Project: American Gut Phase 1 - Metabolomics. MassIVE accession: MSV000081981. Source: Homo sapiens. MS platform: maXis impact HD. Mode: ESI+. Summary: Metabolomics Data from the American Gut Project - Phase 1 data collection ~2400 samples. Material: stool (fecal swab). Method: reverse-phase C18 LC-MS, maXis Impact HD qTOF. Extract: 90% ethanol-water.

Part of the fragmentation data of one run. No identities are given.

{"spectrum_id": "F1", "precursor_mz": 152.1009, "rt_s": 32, "peaks": {"89.0587": 100, "90.0622": 7, "105.0712": 11, "110.0030": 5, "110.0265": 7, "110.9806": 6, "112.0062": 4, "128.0178": 9, "128.0825": 6, "134.0965": 6, "136.0152": 6, "146.0332": 13, "147.0324": 5, "149.1693": 4}}

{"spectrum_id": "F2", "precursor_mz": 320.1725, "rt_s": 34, "peaks": {"98.0606": 2, "113.0724": 2, "115.0895": 2, "136.0786": 2, "156.0877": 2, "175.0599": 2, "187.1100": 2, "194.9581": 1, "197.0974": 2, "213.0048": 2, "216.1023": 2, "228.1410": 2, "233.1257": 8, "260.8921": 2, "261.1235": 36, "262.1227": 6, "263.0980": 2, "265.0806": 2, "274.9092": 3, "275.1577": 2, "287.1247": 2, "303.0997": 2, "303.1421": 2, "309.0527": 2, "311.0268": 2, "318.0874": 2, "318.2308": 3, "320.1713": 100}}

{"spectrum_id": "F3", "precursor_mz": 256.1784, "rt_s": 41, "peaks": {"110.0600": 3, "127.0844": 5, "134.0944": 3, "169.1307": 13, "172.0073": 4, "178.0553": 5, "185.1045": 5, "195.1200": 7, "196.1094": 3, "197.1259": 34, "198.1317": 7, "222.9774": 6, "235.0229": 3, "238.1233": 5, "238.9378": 3, "239.1565": 6, "240.1575": 6, "256.1776": 100}}

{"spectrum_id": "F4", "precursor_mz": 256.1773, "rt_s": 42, "peaks": {"98.0582": 4, "133.0156": 6, "133.0828": 6, "141.1357": 6, "150.0804": 4, "152.1085": 9, "153.1076": 5, "167.1155": 7, "168.1517": 4, "169.1368": 15, "173.1538": 4, "183.9142": 7, "195.1102": 8, "196.1098": 6, "197.1272": 53, "198.1340": 6, "224.0531": 6, "232.9647": 4, "238.0625": 4, "238.1166": 18, "239.1019": 7, "239.1204": 8, "239.1553": 10, "256.1779": 100}}

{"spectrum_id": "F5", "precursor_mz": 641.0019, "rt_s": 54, "peaks": {"168.0737": 76, "288.9314": 54, "332.3284": 80, "352.9343": 61, "417.9683": 59, "418.6898": 90, "419.9121": 44, "512.0480": 54, "525.0029": 85, "535.0109": 88, "549.6622": 66, "578.2069": 100, "595.9995": 83, "605.5754": 54, "619.9671": 44, "622.0269": 41, "626.1276": 66}}

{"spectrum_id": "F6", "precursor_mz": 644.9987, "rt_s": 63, "peaks": {"186.9651": 45, "207.2150": 61, "225.1386": 52, "274.8712": 70, "289.0400": 55, "311.0094": 64, "317.1865": 70, "325.1032": 45, "344.8628": 77, "358.1242": 48, "388.0342": 66, "388.0968": 43, "388.2166": 55, "438.8516": 45, "459.9934": 57, "476.0491": 68, "490.1349": 73, "505.2788": 43, "560.8476": 86, "570.6390": 100, "590.9906": 41, "599.9321": 68, "603.0273": 80, "607.0279": 52, "611.9692": 55, "642.0218": 75}}

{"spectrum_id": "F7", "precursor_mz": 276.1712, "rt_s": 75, "peaks": {"84.0823": 9, "86.0597": 6, "91.0526": 22, "112.0792": 4, "120.0825": 34, "121.0868": 5, "143.0881": 4, "146.0598": 6, "158.0551": 7, "159.0600": 5, "168.0851": 6, "175.0880": 32, "176.0920": 6, "192.0523": 5, "195.8993": 4, "203.0964": 5, "204.0894": 4, "231.0569": 7, "231.1509": 10, "234.0135": 5, "258.0422": 4, "258.9603": 4, "259.1111": 5, "259.1460": 100, "260.1288": 5, "260.1510": 9, "266.1623": 6, "270.9418": 6}}

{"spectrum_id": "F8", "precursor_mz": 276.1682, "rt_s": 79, "peaks": {"85.0353": 4, "91.0544": 13, "112.0742": 15, "120.0798": 45, "129.1055": 6, "145.0188": 4, "146.0586": 9, "147.0872": 4, "153.0462": 4, "159.0964": 5, "164.9310": 4, "168.9976": 8, "175.0876": 41, "176.0853": 6, "177.9679": 6, "186.1280": 4, "203.0822": 5, "221.8772": 7, "224.0029": 8, "225.0669": 5, "231.1511": 12, "252.9580": 4, "258.1762": 4, "259.1093": 5, "259.1434": 54, "260.1427": 17, "261.1431": 5, "276.1698": 100}}

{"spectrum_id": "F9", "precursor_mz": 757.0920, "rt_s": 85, "peaks": {"136.0724": 15, "140.0619": 4, "171.9719": 3, "204.9753": 4, "289.9455": 4, "459.9150": 3, "475.8985": 3, "477.7950": 3, "556.7576": 4, "600.7845": 4, "622.0030": 4, "623.0291": 3, "633.4353": 3, "643.8837": 6, "644.0043": 100, "644.8884": 3, "645.0117": 11, "645.3134": 6, "646.0195": 4, "649.6812": 3, "661.5898": 3, "680.9045": 5, "705.9887": 5, "713.8953": 6, "727.6617": 4, "731.9134": 4}}

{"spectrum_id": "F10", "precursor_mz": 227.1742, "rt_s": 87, "peaks": {"114.0906": 100, "136.0727": 6, "145.9320": 5, "163.9256": 5, "167.9611": 7, "174.9878": 8, "181.9508": 9, "182.1313": 8, "183.1123": 6, "184.9707": 14, "202.9917": 5, "203.9400": 5, "204.0151": 6, "204.9657": 25, "206.1194": 8, "211.1126": 6, "224.0761": 10, "227.1722": 9}}

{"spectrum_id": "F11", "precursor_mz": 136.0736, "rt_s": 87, "peaks": {"124.9775": 11, "125.0046": 7, "136.0725": 100}}

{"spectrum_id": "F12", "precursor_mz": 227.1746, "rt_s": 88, "peaks": {"97.9677": 4, "114.0891": 100, "115.0914": 4, "119.9457": 5, "130.0848": 5, "134.9943": 5, "151.0532": 5, "163.9449": 4, "181.0820": 6, "182.0412": 8, "183.1066": 4, "184.9690": 5, "186.9517": 11, "204.9773": 5, "208.9899": 5, "209.1106": 5}}

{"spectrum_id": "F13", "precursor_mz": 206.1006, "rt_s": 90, "peaks": {"117.0771": 6, "118.0638": 18, "119.0609": 3, "128.0486": 7, "130.0633": 3, "132.0767": 3, "142.0717": 5, "144.0810": 8, "145.0813": 4, "146.0614": 34, "147.0388": 5, "159.0858": 3, "161.1013": 3, "170.0605": 9, "174.9882": 3, "188.0711": 100, "189.0757": 11, "190.0769": 4}}

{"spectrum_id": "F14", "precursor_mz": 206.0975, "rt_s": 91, "peaks": {"116.0505": 4, "118.0680": 6, "119.0705": 6, "131.9814": 5, "132.0791": 10, "143.0745": 14, "146.0590": 53, "147.0590": 9, "159.0878": 18, "160.0968": 5, "170.0588": 4, "184.0910": 7, "188.0714": 100, "189.0738": 19}}

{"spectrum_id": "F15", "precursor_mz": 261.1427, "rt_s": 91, "peaks": {"80.9458": 39, "84.9524": 36, "86.0982": 73, "132.1111": 80, "137.0143": 50, "160.0396": 59, "171.0119": 36, "174.0077": 41, "191.0240": 64, "212.1153": 61, "212.9601": 100, "221.0153": 61, "227.0625": 57, "232.8868": 41, "234.0711": 77, "237.9778": 45, "242.1486": 50, "246.0376": 68}}

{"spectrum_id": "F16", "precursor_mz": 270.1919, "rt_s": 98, "peaks": {"80.0231": 6, "84.9588": 6, "98.0541": 5, "103.0355": 4, "113.1039": 5, "124.1018": 5, "127.0853": 4, "133.0873": 6, "138.1269": 5, "166.1188": 18, "180.1071": 5, "183.1504": 26, "193.0994": 4, "203.0276": 5, "210.1383": 5, "211.1441": 44, "212.1525": 7, "215.1555": 4, "217.1933": 4, "219.1157": 5, "237.1126": 5, "253.1749": 15, "270.1941": 100}}

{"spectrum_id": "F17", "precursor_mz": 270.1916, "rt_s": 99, "peaks": {"86.0971": 2, "98.0589": 3, "138.1265": 3, "147.9604": 2, "183.1510": 17, "184.1564": 3, "210.1617": 3, "211.1455": 30, "212.1487": 11, "222.9080": 3, "235.1174": 6, "238.9312": 2, "247.0792": 2, "248.0573": 2, "248.9212": 2, "251.9951": 2, "253.1098": 2, "253.1717": 4, "254.1589": 2, "270.1938": 100}}

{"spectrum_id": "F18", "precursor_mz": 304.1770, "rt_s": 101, "peaks": {"99.9872": 3, "138.1397": 4, "158.0597": 6, "163.0743": 3, "172.8549": 4, "175.0835": 3, "186.0667": 4, "196.9813": 4, "200.1071": 3, "211.0080": 3, "213.0115": 3, "215.0663": 3, "217.1099": 4, "217.1357": 19, "221.0366": 3, "227.1311": 5, "228.0889": 4, "245.1305": 52, "246.1340": 3, "263.8977": 4, "269.1096": 3, "276.8969": 3, "277.9236": 8, "279.1513": 6, "281.0137": 4, "285.9070": 5, "302.1924": 33, "304.1754": 100}}

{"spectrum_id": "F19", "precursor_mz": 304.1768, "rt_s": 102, "peaks": {"79.0038": 8, "96.0840": 7, "100.0768": 4, "102.0914": 7, "113.0611": 10, "129.0107": 5, "130.0669": 3, "131.0491": 4, "135.0687": 3, "156.0736": 3, "172.0798": 3, "173.0966": 11, "175.0851": 11, "188.1103": 5, "189.8757": 3, "201.1115": 4, "215.0834": 5, "217.1340": 15, "218.1395": 9, "227.1762": 3, "245.1281": 49, "246.1132": 3, "246.1373": 6, "259.1618": 4, "273.0470": 4, "275.1520": 3, "302.1956": 16, "304.1787": 100}}

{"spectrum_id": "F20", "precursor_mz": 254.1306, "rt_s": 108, "peaks": {"89.0596": 43, "103.0400": 36, "117.0738": 4, "118.0374": 2, "119.0685": 5, "121.0866": 15, "131.0694": 12, "133.0852": 50, "146.9548": 4, "151.0933": 3, "155.9514": 4, "164.1079": 3, "177.1088": 6, "185.9289": 3, "200.1264": 2, "207.0926": 2, "207.1253": 21, "208.1258": 4, "213.9341": 4, "217.0524": 6, "230.9467": 4, "235.1202": 4, "236.9497": 2, "239.1497": 100, "239.1880": 2, "244.1066": 4}}

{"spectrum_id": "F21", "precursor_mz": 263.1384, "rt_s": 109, "peaks": {"261.1308": 100, "263.1346": 27}}

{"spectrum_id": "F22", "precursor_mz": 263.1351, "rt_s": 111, "peaks": {"193.0768": 2, "225.9567": 2, "245.0937": 2, "261.0864": 5, "261.1323": 100, "263.1349": 39}}

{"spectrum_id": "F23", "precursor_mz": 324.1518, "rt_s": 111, "peaks": {"110.0754": 14, "124.1145": 10, "130.0661": 24, "133.0927": 8, "163.0338": 8, "164.0337": 19, "167.0936": 10, "170.0669": 12, "193.0741": 9, "195.0866": 40, "207.0524": 36, "208.2096": 14, "233.0716": 34, "234.1051": 8, "235.0693": 11, "251.0779": 29, "258.0185": 8, "277.0960": 100, "278.0441": 12, "278.0934": 18, "278.9439": 10, "280.0059": 10, "295.0994": 22, "296.1425": 22, "296.9254": 11, "297.1579": 8, "318.9138": 13, "322.1275": 11}}

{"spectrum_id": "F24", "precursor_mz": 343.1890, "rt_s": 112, "peaks": {"113.0335": 6, "115.0525": 7, "124.0786": 5, "130.0642": 13, "155.0802": 8, "157.0784": 6, "159.1096": 10, "175.0365": 5, "175.0997": 7, "184.0682": 5, "196.1005": 5, "205.0943": 6, "211.1037": 5, "212.0536": 5, "213.1212": 6, "262.0708": 7, "267.1359": 7, "271.1081": 5, "284.1335": 30, "295.0518": 6, "323.1163": 5, "324.1768": 5, "326.1672": 12, "327.1631": 5, "330.9459": 5, "341.1341": 5, "341.2501": 7, "343.1856": 100}}

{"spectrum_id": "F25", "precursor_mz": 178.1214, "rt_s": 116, "peaks": {"108.0464": 7, "119.0486": 18, "131.0445": 6, "147.9620": 7, "155.0242": 8, "159.0934": 5, "171.1141": 7, "171.9512": 5, "178.1232": 100}}

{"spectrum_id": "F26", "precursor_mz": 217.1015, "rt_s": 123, "peaks": {"86.0987": 7, "123.0542": 6, "133.0533": 7, "133.0877": 7, "136.0647": 13, "140.0722": 6, "143.0711": 6, "144.0791": 65, "145.0873": 9, "148.1104": 4, "162.0952": 9, "171.0901": 8, "173.1115": 8, "174.1839": 6, "195.0450": 9, "210.9505": 5, "212.9470": 7, "213.9341": 6, "217.1042": 100}}

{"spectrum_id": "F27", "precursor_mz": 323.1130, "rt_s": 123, "peaks": {"108.0596": 8, "110.0580": 5, "117.0709": 8, "130.0624": 5, "137.0832": 6, "138.0522": 6, "144.0794": 8, "193.0730": 35, "193.0968": 8, "199.0828": 8, "205.1017": 8, "262.0545": 5, "262.1240": 5, "275.9751": 6, "277.1069": 5, "279.0913": 11, "284.1097": 8, "287.1281": 6, "288.0886": 5, "293.1702": 6, "303.0941": 7, "303.1460": 24, "304.1480": 22, "305.1478": 5, "321.0816": 5, "321.1519": 100, "321.2406": 12, "323.1163": 29}}

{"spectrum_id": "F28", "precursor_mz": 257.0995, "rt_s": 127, "peaks": {"154.0900": 8, "161.0074": 7, "176.0266": 7, "197.1142": 6, "205.0621": 6, "211.0791": 9, "212.1145": 6, "212.1629": 6, "224.0882": 9, "228.1715": 6, "228.9228": 12, "232.9327": 7, "236.0008": 10, "238.1398": 6, "239.1433": 8, "255.1610": 5, "257.1001": 100}}

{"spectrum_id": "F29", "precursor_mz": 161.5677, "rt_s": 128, "peaks": {"103.0691": 16, "122.9648": 14, "126.0452": 39, "128.0045": 8, "132.9543": 13, "133.9764": 12, "139.0532": 100, "143.0060": 14, "143.1194": 16, "145.0144": 13, "148.0522": 13}}

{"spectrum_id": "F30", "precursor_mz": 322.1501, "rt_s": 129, "peaks": {"82.0645": 3, "99.0072": 3, "114.0650": 4, "130.0417": 3, "144.0806": 8, "159.1010": 3, "179.0791": 5, "181.0838": 4, "183.1067": 5, "197.0892": 3, "200.0593": 3, "205.0934": 3, "206.1073": 5, "216.9564": 4, "243.1178": 6, "248.1245": 8, "261.1306": 4, "262.1372": 3, "263.0269": 5, "271.1140": 3, "278.1860": 3, "292.9674": 5, "299.1168": 4, "303.1373": 9, "312.6807": 3, "319.1326": 3, "320.0928": 7, "320.1414": 100}}
